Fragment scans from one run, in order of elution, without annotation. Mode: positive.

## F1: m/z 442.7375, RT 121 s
127.0425,"414" 140.1451,"585" 141.0351,"523" 144.0595,"827" 174.0717,"468" 180.1063,"437" 199.0354,"476" 199.0651,"648"
200.1313,"437" 201.1180,"734" 213.1214,"843" 216.0957,"718" 221.0547,"453" 221.1248,"468" 222.9958,"437" 229.1520,"999"
241.1329,"484" 248.8460,"421" 252.9861,"765" 253.9196,"578" 258.1171,"468" 262.8069,"531" 292.0962,"468" 296.0958,"531"
299.7865,"453" 300.3310,"429" 303.1654,"531" 307.7985,"429" 326.2368,"476" 327.9850,"453" 352.2754,"492" 370.9525,"507"
379.1682,"476" 384.7661,"437" 386.6990,"429" 440.1972,"601"

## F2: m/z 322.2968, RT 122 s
121.0713,"173" 128.0637,"236" 130.0599,"199" 136.0690,"180" 140.9464,"176" 144.0963,"173" 146.0540,"155" 148.0567,"165"
149.0406,"144" 149.9003,"132" 153.1328,"620" 154.1371,"171" 160.1089,"161" 166.0919,"999" 167.0933,"144" 167.9113,"346"
171.0605,"132" 173.1235,"127" 175.0819,"186" 181.1299,"314" 188.0656,"182" 192.0613,"141" 193.0892,"121" 200.0806,"173"
200.1005,"132" 201.0797,"138" 203.0770,"211" 208.9397,"138" 218.0203,"147" 241.0930,"121" 244.1052,"233" 251.1849,"130"
257.8719,"153" 263.8623,"140" 278.1487,"149" 296.2040,"191"

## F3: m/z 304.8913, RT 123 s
132.0749,"111" 140.0635,"113" 144.0981,"95" 146.0551,"110" 148.0698,"108" 156.0748,"328" 158.1108,"95" 164.8670,"140"
167.0543,"153" 172.8553,"138" 182.0536,"130" 182.0780,"93" 183.0686,"95" 184.8562,"106" 187.0307,"89" 192.0958,"92"
195.0867,"999" 196.0895,"130" 202.0804,"182" 205.0946,"95" 207.0841,"119" 210.0935,"95" 211.0813,"519" 211.1012,"109"
212.0661,"139" 212.0849,"110" 213.0633,"88" 216.0992,"105" 224.0933,"143" 235.1407,"96" 239.0784,"114" 251.8810,"92"
259.1397,"219" 267.1089,"93" 285.1194,"93" 303.2781,"86"

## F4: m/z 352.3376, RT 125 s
120.0757,"447" 127.0873,"482" 148.1063,"605" 155.1138,"460" 156.0788,"336" 162.0869,"690" 164.1011,"420" 168.9168,"331"
170.1119,"367" 173.1233,"535" 175.0433,"336" 182.1162,"354" 185.8955,"535" 186.1090,"464" 188.1019,"411" 194.0726,"323"
196.1019,"411" 197.9080,"376" 200.0658,"583" 211.1400,"699" 216.1084,"345" 218.0675,"327" 219.0644,"336" 225.0388,"561"
227.1954,"999" 231.1076,"482" 245.1271,"393" 247.1015,"464" 249.8677,"327" 280.1287,"712" 285.1194,"345" 285.1718,"327"
336.2012,"331" 337.2017,"513" 349.1789,"875" 350.1568,"583"

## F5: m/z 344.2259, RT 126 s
133.0791,"993" 141.0967,"279" 151.0785,"362" 152.0647,"317" 164.0650,"291" 172.1302,"279" 174.9644,"269" 181.1286,"266"
183.1084,"426" 186.0155,"253" 194.1229,"589" 196.0922,"314" 197.0857,"259" 197.1225,"663" 198.1107,"259" 201.1186,"423"
209.0874,"253" 212.0856,"365" 212.9225,"282" 214.0650,"336" 214.1521,"346" 215.0590,"282" 215.1338,"259" 218.0372,"250"
221.1228,"256" 240.1297,"999" 245.1364,"413" 246.8833,"291" 251.1344,"420" 266.0859,"320" 276.8898,"413" 280.1624,"407"
283.0915,"259" 289.8559,"259" 295.1922,"295" 300.1340,"253"

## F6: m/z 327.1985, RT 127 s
120.0751,"191" 133.0784,"125" 142.0808,"122" 152.1010,"411" 153.1333,"380" 155.0768,"128" 157.0702,"122" 161.0660,"166"
162.8747,"126" 164.1020,"126" 166.0920,"568" 167.0971,"137" 171.1064,"271" 176.0980,"135" 181.0069,"123" 181.0541,"149"
181.1283,"350" 184.1111,"126" 190.8676,"149" 201.0404,"283" 202.0440,"163" 209.1227,"206" 210.9123,"139" 211.1025,"126"
218.0895,"143" 220.9148,"117" 227.1712,"117" 234.1105,"115" 251.1841,"383" 271.1094,"122" 278.1953,"286" 279.0915,"999"
280.0922,"145" 283.1046,"115" 296.2061,"345" 297.2043,"122"

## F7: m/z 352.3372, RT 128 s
129.1014,"618" 146.0653,"377" 146.0905,"437" 152.0542,"367" 153.9055,"497" 154.0672,"341" 157.1340,"377" 159.0840,"437"
163.1183,"402" 171.0393,"381" 171.9158,"417" 173.9558,"336" 175.1108,"346" 181.9124,"607" 186.0502,"477" 186.0686,"391"
186.1066,"678" 188.0682,"587" 194.0768,"356" 195.1208,"387" 198.8669,"397" 223.1131,"447" 224.1116,"522" 227.1959,"793"
237.1225,"356" 247.1035,"788" 253.0929,"356" 258.1364,"351" 267.0470,"402" 268.0823,"391" 272.0903,"437" 311.0383,"356"
332.1094,"472" 336.1999,"999" 337.2051,"432" 350.1705,"371"

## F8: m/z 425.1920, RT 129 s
213.1191,"101" 214.1207,"12" 215.0978,"17" 242.1461,"13" 263.1356,"62" 264.1387,"10" 305.1467,"199" 306.1489,"30"
313.1854,"10" 314.1676,"18" 328.1346,"14" 389.1690,"103" 390.1724,"25" 407.1815,"36" 411.2221,"11" 423.2589,"14"
425.1911,"999"

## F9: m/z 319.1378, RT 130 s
148.0546,"63" 159.0862,"90" 159.1071,"999" 160.1084,"44" 170.0547,"115" 173.1235,"64" 178.0811,"100" 187.1024,"403"
188.0656,"179" 205.0919,"178" 231.1676,"45" 256.2599,"56" 262.1163,"52" 279.0913,"57" 296.2068,"53"

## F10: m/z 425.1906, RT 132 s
112.0693,"133" 162.0856,"80" 166.0809,"338" 178.0811,"131" 196.0919,"184" 208.0924,"356" 209.0956,"64" 213.1192,"171"
214.1031,"390" 224.0877,"130" 232.1139,"882" 233.1180,"53" 244.0933,"78" 259.1415,"114" 263.1357,"701" 264.1201,"158"
264.1357,"106" 273.1187,"54" 282.1306,"44" 292.1143,"357" 293.1181,"56" 305.1469,"993" 306.1510,"125" 310.1254,"236"
328.1361,"125" 341.1469,"59" 371.1573,"57" 389.1693,"999" 390.1723,"254" 407.1799,"45" 425.1915,"153"

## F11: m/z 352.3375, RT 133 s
127.0881,"174" 138.0879,"89" 140.9833,"105" 153.9050,"142" 162.0862,"114" 164.0756,"90" 166.0929,"87" 169.9012,"91"
171.0747,"94" 171.1494,"94" 172.0585,"117" 180.9876,"88" 181.0558,"113" 183.1109,"102" 196.1049,"78" 197.0716,"207"
199.0491,"999" 199.1045,"96" 206.9758,"94" 211.0665,"107" 211.1409,"191" 212.0979,"162" 212.9199,"96" 215.0774,"138"
217.8736,"89" 218.0738,"82" 219.9603,"85" 221.0907,"137" 225.0632,"95" 230.1142,"97" 234.9723,"79" 241.1245,"84"
242.0312,"91" 254.8654,"120" 268.9950,"79" 272.1459,"103"

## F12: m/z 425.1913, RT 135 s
112.0700,"76" 116.0649,"61" 162.0852,"95" 166.0803,"268" 183.1442,"60" 196.0920,"211" 197.1237,"51" 198.0874,"46"
208.0921,"260" 209.0959,"93" 211.1395,"78" 212.0858,"49" 213.1188,"494" 214.1026,"341" 215.1087,"75" 224.0876,"76"
232.1138,"719" 233.1164,"115" 259.1399,"123" 259.9972,"55" 263.1360,"516" 264.1209,"79" 264.1392,"80" 292.1153,"323"
293.1178,"45" 305.1466,"684" 306.1509,"170" 310.1257,"198" 311.1286,"61" 314.0506,"44" 328.1372,"172" 389.1694,"999"
390.1735,"147" 391.1760,"47" 407.1776,"44" 425.1905,"113"

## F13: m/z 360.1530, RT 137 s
129.0587,"101" 130.0436,"83" 130.0586,"96" 143.0659,"87" 143.1114,"291" 144.0758,"154" 144.0948,"57" 144.1155,"67"
155.0751,"65" 156.0748,"74" 157.0551,"122" 158.0909,"999" 159.0935,"170" 168.0749,"195" 169.0791,"64" 170.0548,"116"
170.0917,"141" 171.1061,"106" 172.0697,"59" 173.0758,"53" 180.9005,"52" 184.0706,"62" 185.0508,"377" 185.1035,"155"
186.1107,"56" 188.0634,"52" 193.9243,"53" 196.0713,"90" 197.1230,"128" 212.0498,"89" 212.1067,"53" 212.1239,"58"
217.1282,"73" 218.0897,"56" 245.1236,"70" 273.1586,"67"

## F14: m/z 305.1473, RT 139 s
129.0632,"81" 130.0590,"49" 143.0675,"41" 146.0906,"200" 158.0905,"215" 164.8682,"42" 168.0756,"62" 190.0802,"45"
192.0959,"42" 195.0867,"136" 196.0900,"49" 211.0830,"61" 213.1338,"551" 214.1352,"41" 219.1091,"44" 227.1937,"58"
259.1406,"999" 260.1443,"184" 285.1184,"42" 303.2800,"66"

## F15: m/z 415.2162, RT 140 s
171.1086,"326" 186.0833,"72" 187.0667,"241" 201.0823,"159" 213.1202,"197" 215.1326,"145" 217.0938,"139" 228.1291,"93"
229.1506,"152" 239.1710,"113" 246.1416,"999" 247.1243,"438" 247.1435,"81" 251.9436,"230" 253.9406,"108" 256.1985,"105"
259.1110,"80" 269.9543,"115" 271.1514,"101" 272.1573,"783" 284.1566,"150" 284.1942,"705" 285.1978,"154" 300.1524,"673"
301.1567,"88" 367.0796,"79" 367.1926,"203" 372.2159,"79" 377.0742,"83" 399.1764,"74" 412.1827,"100" 412.2217,"88"
412.2538,"162" 413.2021,"532" 413.2430,"158" 415.2187,"130"

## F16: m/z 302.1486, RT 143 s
117.0504,"171" 130.0603,"173" 137.0361,"141" 138.0496,"184" 139.0439,"196" 143.0669,"218" 146.0897,"166" 150.0835,"147"
152.0645,"141" 158.0906,"999" 159.0934,"254" 167.0540,"188" 168.0763,"235" 172.8568,"254" 174.0833,"147" 184.8581,"228"
185.1015,"175" 194.1864,"152" 195.0862,"194" 208.1350,"171" 210.1077,"143" 211.0822,"988" 212.0839,"164" 212.8500,"245"
213.1328,"416" 219.1095,"337" 222.0751,"154" 239.0779,"312" 241.1306,"201" 256.2607,"226" 258.1090,"269" 259.1409,"864"
260.1453,"245" 265.0936,"254" 283.1029,"175" 298.1505,"143"

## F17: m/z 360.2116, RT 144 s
129.0595,"282" 132.0959,"229" 143.1133,"301" 152.0648,"290" 158.0896,"260" 167.0826,"209" 169.9000,"237" 170.0569,"335"
170.1125,"673" 180.1006,"405" 181.0562,"410" 182.9686,"257" 185.1048,"243" 186.1460,"206" 189.1186,"273" 191.0751,"212"
191.8293,"243" 192.9795,"218" 196.0544,"212" 197.1228,"999" 201.1194,"421" 203.1694,"318" 211.1409,"215" 215.1340,"893"
216.0836,"527" 216.1377,"246" 217.0866,"220" 226.0477,"271" 226.1134,"307" 227.0617,"447" 249.8674,"483" 264.8264,"271"
271.0916,"229" 279.1315,"237" 293.1092,"226" 312.1897,"262"

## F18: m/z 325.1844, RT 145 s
138.0968,"100" 166.0920,"999" 167.0953,"92" 212.0970,"49" 279.0915,"112" 279.1780,"97" 325.1837,"140"

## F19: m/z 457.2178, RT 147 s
128.1000,"602" 167.1488,"186" 183.0709,"305" 185.0939,"170" 186.1061,"329" 194.0776,"168" 195.0828,"168" 195.1452,"170"
201.1180,"215" 201.9518,"162" 208.1048,"244" 211.1023,"289" 211.1380,"260" 212.0986,"260" 213.1198,"999" 215.1347,"180"
216.0832,"233" 217.1293,"434" 218.8631,"182" 223.1417,"172" 225.1192,"184" 226.0616,"323" 229.1504,"182" 230.1368,"272"
231.0381,"221" 231.0577,"178" 240.0940,"561" 245.1255,"354" 254.0951,"168" 255.0745,"164" 288.8672,"176" 298.1273,"211"
309.1469,"164" 310.1800,"174" 373.1753,"195" 440.2253,"164"

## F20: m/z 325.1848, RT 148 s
138.0972,"84" 166.0921,"999" 167.0952,"164" 212.0973,"54" 279.0910,"61" 279.1785,"94" 325.1847,"160"

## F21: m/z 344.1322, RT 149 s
120.0754,"711" 121.0790,"54" 133.0448,"48" 137.0533,"56" 146.0551,"130" 147.0386,"74" 155.1044,"79" 156.0390,"48"
158.0527,"47" 166.0814,"156" 168.0585,"45" 181.0920,"48" 181.1284,"999" 182.1311,"174" 183.0735,"57" 183.1425,"44"
193.1282,"50" 201.1056,"45" 205.1301,"41" 207.0721,"51" 237.1177,"50" 239.1331,"55" 268.0791,"53" 298.1252,"89"

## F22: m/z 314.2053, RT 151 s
111.0853,"212" 129.0962,"883" 130.0790,"257" 139.0820,"291" 146.0910,"396" 153.9058,"181" 154.0806,"357" 155.0730,"163"
157.0922,"283" 164.9868,"178" 166.0227,"157" 170.0538,"317" 180.0699,"160" 182.0511,"197" 186.1429,"808" 187.1461,"325"
192.0611,"220" 195.1069,"399" 206.1119,"220" 213.1545,"999" 222.1202,"157" 223.1036,"260" 228.9169,"157" 230.1199,"191"
238.0679,"278" 238.9644,"189" 239.1346,"215" 240.0730,"168" 240.1346,"178" 243.0296,"163" 251.1724,"168" 256.2602,"540"
268.1560,"168" 269.1464,"218" 273.0837,"194" 311.1595,"155"

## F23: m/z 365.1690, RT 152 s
112.0690,"137" 120.0742,"44" 136.0708,"44" 162.0857,"162" 164.0651,"142" 165.0670,"41" 166.0809,"268" 172.0912,"999"
173.0955,"145" 208.0926,"309" 222.1082,"201" 232.0925,"76" 259.1398,"44" 263.1371,"65" 268.1151,"137" 305.1469,"94"
329.1484,"140" 365.1702,"43"

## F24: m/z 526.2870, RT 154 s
157.1275,"113" 181.0925,"42" 185.1233,"103" 209.0874,"90" 213.1189,"999" 214.1217,"115"

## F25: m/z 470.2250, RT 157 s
129.0598,"154" 139.0801,"165" 147.0701,"158" 167.0758,"723" 169.1282,"411" 173.0863,"270" 181.0921,"137" 184.1027,"573"
185.0865,"399" 185.1230,"112" 195.1080,"302" 196.1040,"117" 197.1235,"635" 209.1233,"396" 210.1195,"134" 212.0990,"125"
213.1192,"541" 214.1503,"104" 224.1001,"102" 226.0766,"140" 231.1090,"156" 241.1141,"265" 252.1678,"223" 254.1461,"217"
268.1616,"104" 280.1623,"999" 281.1649,"170" 295.1374,"243" 296.1569,"194" 313.1477,"292" 314.1682,"143" 324.1526,"340"
337.1853,"168" 355.1951,"133" 442.2289,"482" 443.2331,"106"

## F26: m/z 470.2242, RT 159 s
139.0803,"227" 147.0709,"194" 155.0758,"141" 156.0965,"170" 158.0910,"194" 167.0761,"584" 169.1279,"476" 173.0874,"142"
184.1030,"484" 185.0868,"324" 185.1228,"120" 195.1079,"334" 197.1236,"583" 209.1239,"400" 210.1205,"129" 212.0985,"125"
213.1185,"471" 214.0815,"253" 214.1496,"112" 224.0988,"179" 226.0775,"156" 231.1083,"475" 241.1143,"183" 252.1674,"255"
254.1463,"256" 280.1626,"999" 281.1657,"174" 295.1371,"241" 296.1575,"167" 298.1725,"176" 309.1898,"134" 313.1486,"232"
314.1679,"151" 324.1534,"280" 337.1851,"164" 442.2286,"336"

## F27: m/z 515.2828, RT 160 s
147.0704,"195" 167.0757,"167" 169.1285,"156" 173.0869,"197" 184.1028,"129" 185.0871,"300" 197.1235,"339" 209.1237,"99"
210.1198,"92" 213.1189,"267" 214.1507,"94" 230.1095,"111" 241.1152,"113" 252.1668,"123" 254.1468,"293" 280.1628,"999"
281.1653,"131" 295.1381,"118" 296.1573,"124" 298.1722,"82" 313.1487,"361" 314.1679,"86" 324.1534,"927" 325.1566,"185"
337.1851,"199" 341.1439,"124" 381.1757,"116" 382.2067,"89" 398.2383,"84" 408.2235,"203" 424.2174,"104" 426.2348,"456"
427.2379,"127" 442.2293,"837" 443.2327,"202" 470.2262,"131"

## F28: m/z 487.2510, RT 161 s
129.0602,"93" 147.0704,"171" 167.0759,"277" 169.1280,"167" 173.0865,"224" 184.1028,"241" 185.0870,"301" 195.1075,"94"
197.1234,"794" 198.1259,"85" 202.1141,"91" 209.1240,"165" 210.1202,"97" 213.1188,"275" 224.0979,"93" 241.1150,"134"
243.1303,"281" 252.1672,"152" 254.1460,"237" 280.1628,"999" 281.1658,"127" 295.1376,"152" 296.1572,"165" 298.1732,"112"
309.1892,"81" 313.1479,"342" 324.1532,"751" 325.1565,"118" 337.1852,"257" 342.1642,"96" 408.2237,"134" 424.2177,"101"
426.2332,"264" 442.2291,"684" 443.2317,"191" 448.2155,"147"

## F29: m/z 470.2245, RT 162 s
129.0598,"108" 139.0805,"132" 147.0708,"113" 156.0961,"102" 158.0910,"151" 167.0760,"586" 169.1282,"389" 173.0871,"167"
184.1031,"449" 185.0870,"300" 195.1077,"333" 197.1235,"580" 209.1234,"331" 210.1205,"93" 212.0993,"121" 213.1189,"413"
214.0820,"179" 224.0984,"159" 226.0779,"112" 231.1087,"328" 241.1146,"116" 252.1673,"205" 254.1462,"194" 267.1408,"85"
280.1629,"999" 281.1654,"164" 295.1378,"145" 296.1574,"169" 298.1729,"110" 309.1894,"104" 313.1489,"390" 314.1682,"108"
324.1532,"233" 337.1850,"82" 424.2192,"78" 442.2281,"352"

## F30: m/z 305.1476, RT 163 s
112.0693,"432" 113.0734,"46" 120.0749,"101" 131.0433,"48" 134.0907,"89" 144.0748,"339" 146.0905,"78" 162.0858,"999"
163.0887,"101" 180.0966,"129" 190.0813,"55" 208.0919,"814" 209.0958,"61" 213.1338,"50" 259.1406,"233" 260.1436,"48"
262.1507,"47" 288.1346,"40"

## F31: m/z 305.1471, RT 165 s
112.0693,"470" 120.0757,"68" 131.0427,"47" 134.0903,"126" 144.0750,"285" 145.0782,"76" 146.0905,"127" 162.0860,"999"
163.0898,"104" 180.0961,"69" 208.0924,"694" 209.0955,"84" 213.1345,"95" 259.1406,"285" 260.1449,"47"

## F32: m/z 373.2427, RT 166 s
120.0756,"188" 129.9646,"93" 143.1123,"999" 144.1160,"219" 171.1062,"270" 173.0885,"96" 174.0860,"113" 177.0918,"119"
182.1114,"109" 188.0345,"100" 188.0656,"473" 189.0638,"156" 190.1033,"93" 191.0747,"112" 195.0513,"109" 200.0850,"99"
202.0442,"135" 202.9849,"92" 203.1340,"315" 205.0931,"179" 207.1078,"92" 211.0490,"135" 212.1833,"138" 214.1013,"132"
216.7980,"135" 236.7788,"90" 237.1181,"138" 241.1170,"139" 249.1278,"128" 256.0831,"96" 257.1189,"130" 280.1037,"122"
284.1900,"159" 293.1472,"95" 295.1737,"97" 295.1949,"105"

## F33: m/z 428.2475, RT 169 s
116.0641,"147" 133.0796,"305" 151.0918,"86" 155.0655,"205" 171.1062,"59" 173.0750,"63" 175.0913,"85" 181.0923,"87"
188.0653,"133" 198.0862,"190" 199.0923,"69" 201.1176,"243" 209.0876,"115" 213.1185,"284" 214.1218,"74" 219.0822,"84"
228.0963,"133" 229.1472,"61" 230.1102,"63" 243.1193,"70" 244.0917,"64" 246.1067,"178" 247.1149,"111" 261.1306,"118"
263.1353,"314" 264.1195,"999" 265.1254,"199" 266.1213,"62" 271.1725,"73" 323.1663,"77" 336.8625,"59" 341.1482,"526"
342.1515,"87" 389.1710,"555" 390.1715,"85" 411.2170,"82"

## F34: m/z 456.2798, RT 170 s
133.0801,"287" 140.1384,"629" 145.0708,"350" 167.0757,"480" 169.9967,"356" 173.0767,"315" 183.1428,"281" 184.1016,"270"
195.1090,"447" 197.1588,"814" 198.0273,"281" 201.0829,"610" 201.1180,"323" 208.0656,"439" 209.1245,"350" 211.1403,"331"
213.1190,"999" 213.1537,"475" 214.1198,"334" 217.1294,"417" 221.1229,"268" 225.1554,"795" 226.0599,"348" 226.0799,"304"
237.1170,"270" 254.1461,"345" 263.1351,"693" 273.0633,"301" 280.1137,"326" 282.1407,"701" 308.1937,"604" 310.1399,"568"
310.1711,"607" 339.1623,"397" 375.1371,"373" 428.2122,"342"

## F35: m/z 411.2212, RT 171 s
120.0751,"94" 164.1023,"477" 165.1066,"87" 168.0723,"79" 169.0157,"81" 188.0640,"89" 194.1123,"164" 196.1281,"207"
197.1324,"225" 199.0663,"152" 210.1080,"215" 211.1103,"140" 212.1231,"365" 213.1218,"222" 218.0780,"77" 224.0513,"75"
230.1340,"604" 231.1367,"225" 240.1187,"72" 247.1001,"74" 248.1441,"74" 258.1305,"122" 261.1916,"88" 277.1420,"89"
277.1909,"93" 278.1919,"221" 279.8287,"84" 323.1943,"999" 324.1988,"404" 325.2017,"170" 333.1590,"87" 336.2032,"74"
336.8625,"83" 344.2217,"82" 353.2029,"115" 358.2525,"75"

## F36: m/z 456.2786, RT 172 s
125.0642,"180" 129.0961,"144" 140.1357,"313" 170.0746,"151" 175.0912,"206" 185.0862,"158" 185.1085,"170" 188.0650,"258"
195.1068,"708" 197.1590,"678" 198.1639,"310" 199.0578,"146" 201.1174,"488" 213.1195,"820" 219.1100,"225" 224.1326,"165"
225.1552,"999" 226.0787,"194" 226.1608,"279" 263.1343,"234" 279.1047,"167" 282.1422,"290" 289.9666,"155" 297.1393,"201"
299.1295,"254" 308.1951,"428" 310.1364,"289" 310.1700,"258" 317.2268,"156" 341.1784,"607" 342.1802,"153" 369.1934,"162"
373.1701,"162" 411.2210,"279" 428.2104,"148" 454.2620,"193"

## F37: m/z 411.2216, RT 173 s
156.0710,"104" 164.1012,"303" 165.1053,"70" 166.0793,"77" 168.0958,"72" 183.0707,"81" 186.9662,"71" 190.8675,"78"
196.1286,"155" 200.1351,"130" 210.1079,"259" 211.1122,"87" 212.0444,"72" 212.1260,"136" 219.1082,"79" 230.1343,"413"
231.1386,"85" 237.0807,"77" 249.0005,"71" 254.1468,"69" 262.1468,"72" 263.0966,"102" 264.9561,"91" 265.0740,"78"
265.1625,"125" 267.0750,"78" 276.1396,"75" 277.1882,"138" 292.1451,"83" 323.1929,"999" 324.1984,"598" 325.2032,"123"
336.1967,"81" 353.2060,"134" 354.2098,"74" 371.2153,"101"

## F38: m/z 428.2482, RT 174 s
121.0790,"117" 133.0793,"189" 143.1138,"146" 155.0657,"109" 160.9827,"111" 167.0756,"114" 171.1080,"273" 172.0920,"130"
174.0859,"113" 181.0925,"157" 188.0655,"403" 195.1087,"122" 197.1235,"120" 198.0869,"141" 202.0801,"113" 205.0764,"253"
211.1386,"112" 212.1331,"113" 213.1186,"283" 214.1044,"105" 221.0863,"162" 229.1005,"124" 232.1118,"131" 243.1184,"146"
244.0930,"118" 247.1133,"119" 263.1356,"115" 264.1196,"999" 265.1254,"128" 266.1877,"107" 294.0674,"105" 336.8586,"111"
341.1485,"759" 342.1488,"305" 389.1680,"291" 390.1714,"110"

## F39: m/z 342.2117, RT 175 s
116.0649,"170" 129.0605,"141" 141.0585,"136" 155.0760,"77" 158.0866,"201" 159.0869,"73" 172.1279,"999" 173.1335,"128"
174.9639,"166" 178.0928,"80" 181.0916,"424" 181.1263,"84" 196.9379,"74" 197.1246,"112" 198.1209,"82" 199.1382,"130"
200.1235,"379" 205.0914,"85" 206.0878,"176" 209.0879,"276" 211.1395,"93" 214.1499,"874" 227.0981,"693" 231.1775,"86"
242.1664,"85" 251.1094,"154" 252.0934,"519" 253.0985,"145" 280.1620,"111" 282.1785,"228" 283.1623,"968" 284.1657,"172"
286.1480,"163" 308.1581,"165" 309.1675,"133" 342.2112,"739"

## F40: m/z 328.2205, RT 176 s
125.0733,"309" 141.0108,"214" 147.0875,"254" 154.0683,"225" 160.0913,"218" 160.1051,"218" 171.8694,"261" 172.0697,"345"
172.8568,"272" 174.1056,"301" 179.0819,"345" 180.0630,"447" 180.9041,"381" 181.0560,"323" 183.1436,"999" 186.0175,"229"
188.9359,"276" 197.8671,"214" 200.8584,"222" 201.0418,"298" 205.9895,"218" 208.8310,"225" 209.1122,"247" 211.9130,"222"
213.9496,"214" 218.0774,"352" 222.9869,"258" 227.0777,"323" 231.1888,"236" 234.0736,"323" 249.0432,"218" 250.8755,"378"
254.1025,"222" 270.2723,"367" 280.0952,"505" 281.0479,"301"

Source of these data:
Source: Aspergillus niger
Acquired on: impact II
Study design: Aspergillus niger ATCC 1015 was grown in three different media (YPD, AF6 and EG:JM) to compare its metabolite profiles.
Sample: strain: ATCC 1015; medium: EG:JM
Study: Aspergillus niger ATCC 1015 in different media
Keywords: Aspergillus niger ATCC 1015, Aspergillus
Repository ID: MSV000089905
